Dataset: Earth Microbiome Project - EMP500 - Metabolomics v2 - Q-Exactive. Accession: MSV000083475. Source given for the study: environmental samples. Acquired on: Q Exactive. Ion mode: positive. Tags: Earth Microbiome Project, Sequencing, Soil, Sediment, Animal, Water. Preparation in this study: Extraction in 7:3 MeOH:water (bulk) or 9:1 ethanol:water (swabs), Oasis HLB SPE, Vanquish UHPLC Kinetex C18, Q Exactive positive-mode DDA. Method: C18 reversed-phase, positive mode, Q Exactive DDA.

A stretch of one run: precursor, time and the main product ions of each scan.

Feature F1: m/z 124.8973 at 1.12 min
55.055 (7), 69.034 (8), 79.054 (10), 82.981 (4), 97.008 (14), 97.028 (13), 107.049 (6), 124.897 (100)

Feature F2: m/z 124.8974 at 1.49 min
55.055 (4), 69.070 (5), 79.055 (7), 97.008 (9), 97.029 (8), 97.065 (5), 107.049 (8), 110.037 (4), 124.897 (100)

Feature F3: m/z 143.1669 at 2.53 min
60.081 (54), 60.958 (3), 78.997 (4), 79.018 (4), 88.023 (4), 97.008 (30), 102.013 (8), 114.115 (3), 120.024 (100), 143.167 (15)

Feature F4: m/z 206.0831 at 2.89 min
164.040 (38), 165.044 (100), 206.083 (91)

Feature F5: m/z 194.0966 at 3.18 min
58.066 (30), 107.049 (6), 135.044 (100), 194.096 (66)

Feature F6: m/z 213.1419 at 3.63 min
69.045 (1), 113.016 (2), 129.048 (30), 131.027 (7), 145.043 (38), 147.022 (4), 179.100 (8), 195.094 (2), 195.131 (23), 197.110 (9), 213.142 (100)

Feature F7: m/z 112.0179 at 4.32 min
88.004 (5), 89.002 (100), 98.007 (52)

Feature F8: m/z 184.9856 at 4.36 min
84.960 (24), 102.954 (6), 102.970 (5), 114.956 (6), 115.964 (13), 116.972 (15), 117.979 (21), 120.965 (100), 132.967 (10), 133.974 (5), 143.981 (28), 152.955 (7), 161.970 (6), 162.008 (7)

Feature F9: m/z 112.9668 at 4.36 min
71.941 (100), 89.002 (3), 89.951 (23), 90.001 (16), 99.006 (9), 107.961 (4), 112.967 (6)

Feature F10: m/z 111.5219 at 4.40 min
88.004 (100), 89.002 (50), 97.010 (52), 98.007 (24)

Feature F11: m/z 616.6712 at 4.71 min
60.081 (3), 284.331 (43), 285.334 (100), 286.338 (78), 287.341 (22)

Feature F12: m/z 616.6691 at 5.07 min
284.331 (44), 285.335 (100), 286.338 (82), 287.341 (24)

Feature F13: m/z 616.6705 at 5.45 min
60.081 (4), 284.331 (43), 285.335 (100), 286.338 (77), 287.341 (23)

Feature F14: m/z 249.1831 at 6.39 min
57.070 (23), 137.060 (10), 193.122 (71), 249.185 (100)

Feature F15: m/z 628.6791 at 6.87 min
60.081 (6), 284.331 (92), 285.335 (78), 298.346 (100), 299.350 (94), 348.408 (3), 484.182 (3)

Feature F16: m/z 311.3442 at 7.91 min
270.279 (100), 270.315 (27)

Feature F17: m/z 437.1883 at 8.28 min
62.986 (5), 63.039 (5), 90.977 (52), 203.897 (7), 209.998 (7), 301.211 (100), 383.463 (8), 422.469 (10), 432.396 (8), 437.190 (33)

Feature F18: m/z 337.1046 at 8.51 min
51.012 (3), 57.964 (4), 64.978 (100), 67.058 (4), 90.976 (7), 95.036 (4), 200.952 (14), 235.950 (4), 240.848 (5), 246.943 (5), 337.105 (38)

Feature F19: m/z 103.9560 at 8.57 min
58.066 (17), 60.081 (14), 62.929 (100), 79.898 (4)

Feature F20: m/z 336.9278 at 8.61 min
59.980 (3), 64.978 (100), 90.977 (3), 100.084 (3), 108.026 (3), 200.952 (15)

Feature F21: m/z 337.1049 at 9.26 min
64.978 (100), 79.088 (5), 87.096 (5), 200.952 (16), 206.837 (5), 222.262 (7), 320.886 (6), 337.104 (37)

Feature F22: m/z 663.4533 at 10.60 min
57.070 (41), 147.117 (6), 251.047 (3), 327.078 (44), 383.140 (58), 439.203 (75), 495.266 (100), 551.328 (35), 607.392 (16)

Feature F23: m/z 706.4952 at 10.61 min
57.070 (26), 64.929 (3), 64.979 (3), 164.206 (3), 246.148 (4), 327.080 (17), 374.228 (4), 383.141 (33), 439.202 (67), 495.266 (100), 551.329 (41), 593.461 (4), 607.390 (36), 663.451 (13)

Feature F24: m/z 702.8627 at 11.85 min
90.977 (50), 158.964 (61), 226.952 (100), 294.939 (4), 362.925 (15)

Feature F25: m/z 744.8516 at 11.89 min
64.978 (44), 70.945 (5), 200.952 (100), 226.953 (8), 334.684 (6), 336.926 (31), 662.775 (7)

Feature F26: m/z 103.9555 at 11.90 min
58.066 (3), 60.081 (6), 62.929 (100), 97.008 (6)

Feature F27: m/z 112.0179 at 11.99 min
70.942 (100), 88.004 (4), 88.952 (73), 89.002 (72), 98.007 (34), 106.963 (19)

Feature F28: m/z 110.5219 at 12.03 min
72.937 (3), 77.999 (19), 87.004 (100), 88.004 (29), 90.948 (4), 96.009 (6), 97.009 (11)

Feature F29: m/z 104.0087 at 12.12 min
58.066 (6), 60.987 (7), 62.929 (23), 78.997 (17), 97.008 (100), 99.003 (9)
